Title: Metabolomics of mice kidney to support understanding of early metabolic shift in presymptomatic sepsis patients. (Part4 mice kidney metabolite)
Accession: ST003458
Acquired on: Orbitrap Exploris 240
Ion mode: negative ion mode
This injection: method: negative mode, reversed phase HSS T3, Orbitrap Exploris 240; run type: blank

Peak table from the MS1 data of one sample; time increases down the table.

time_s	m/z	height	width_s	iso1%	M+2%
727	344.864	3.2e4	13	-	-
727	149.004	3.1e4	6	-	-
727	611.717	2.7e4	6	-	-
727	454.135	2.7e4	7	-	-
727	657.717	2.6e4	7	-	-
728	327.906	3.6e4	18	-	-
728	793.690	3.5e4	14	-	-
728	624.707	3.1e4	9	-	-
728	372.901	4.6e4	89	-	-
728	221.842	3.3e4	18	-	-
728	306.908	3.0e4	7	-	-
729	305.870	3.9e4	34	-	-
729	166.994	3.5e4	11	-	-
729	89.941	3.2e4	45	-	-
729	321.872	3.2e4	13	-	-
729	679.704	3.1e4	11	-	-
729	297.925	3.1e4	14	-	-
729	468.816	2.8e4	7	-	-
729	130.940	2.5e4	8	-	-
730	579.813	3.7e4	9	-	-
730	477.778	3.3e4	8	-	-
730	464.803	3.2e4	13	-	-
730	437.814	2.6e4	4	-	-
730	340.203	2.6e4	19	-	-
730	276.896	2.4e4	9	-	-
730	390.873	4.9e4	118	-	-
730	518.831	4.1e4	26	-	-
730	324.908	3.1e4	26	-	-
730	128.871	2.7e4	3	-	-
731	290.890	3.1e4	11	-	-
731	666.841	2.9e4	4	-	-
731	154.974	2.9e4	7	-	-
731	251.938	4.7e4	37	-	-
731	619.766	4.1e4	18	-	-
731	355.849	3.9e4	7	-	-
731	498.850	3.1e4	17	-	-
731	206.979	2.8e4	24	-	-
731	101.981	2.5e4	9	-	-
732	462.878	6.0e4	3	-	-
732	250.884	3.7e4	11	-	-
732	308.864	3.3e4	13	-	-
733	557.871	4.5e4	80	-	-
733	216.883	4.1e4	47	-	-
733	121.923	4.0e4	11	-	-
733	754.739	3.7e4	4	-	-
733	124.891	3.5e4	18	-	-
733	219.951	1.1e5	4	-	-
733	212.882	6.0e4	279	-	-
733	738.767	3.9e4	37	-	-
733	228.897	3.0e4	12	-	-
733	180.919	2.8e4	11	-	-
734	223.901	1.2e5	12	-	-
734	464.880	3.6e4	8	-	-
734	126.905	3.2e4	5	-	-
734	208.977	2.7e4	15	-	-
734	178.904	2.6e4	9	-	-
734	617.767	2.5e4	6	-	-
735	418.846	3.2e4	5	-	-
735	147.935	2.9e4	14	-	-
735	130.984	2.9e4	18	-	-
735	394.817	2.4e4	6	-	-
735	177.952	2.7e4	10	-	-
736	227.796	4.4e4	15	-	-
736	215.934	4.2e4	11	-	-
736	350.858	3.7e4	7	-	-
736	561.865	3.7e4	49	-	-
736	176.949	3.6e4	14	-	-
736	197.808	3.6e4	18	-	-
736	660.709	3.1e4	7	-	-
736	236.879	3.1e4	6	-	-
736	437.814	2.9e4	7	-	-
737	219.951	1.1e5	18	-	-
737	159.947	2.9e4	9	-	-
737	309.857	4.6e4	27	-	-
737	160.893	3.3e4	19	-	-
737	229.862	3.1e4	8	-	-
737	790.695	3.1e4	10	-	-
737	231.871	2.8e4	7	-	-
738	305.860	3.9e4	43	-	-
738	178.961	3.4e4	10	-	-
738	195.811	3.3e4	15	-	-
738	778.711	3.3e4	5	-	-
738	218.952	2.9e4	3	-	-
738	261.881	2.8e4	27	-	-
738	75.009	2.5e4	11	-	-
738	128.871	2.5e4	4	-	-
739	463.891	3.6e4	17	-	-
739	290.890	3.6e4	11	-	-
739	162.934	3.3e4	9	-	-
739	327.907	3.1e4	9	-	-
739	187.873	3.0e4	4	-	-
739	204.974	2.8e4	10	-	-
739	115.957	3.5e4	27	-	-
739	251.852	3.3e4	6	-	-
740	678.796	3.6e4	7	-	-
740	306.860	3.0e4	8	-	-
740	520.910	2.7e4	7	-	-
741	325.907	3.4e4	45	-	-
741	215.934	2.4e4	3	-	-
741	189.858	4.7e4	50	-	-
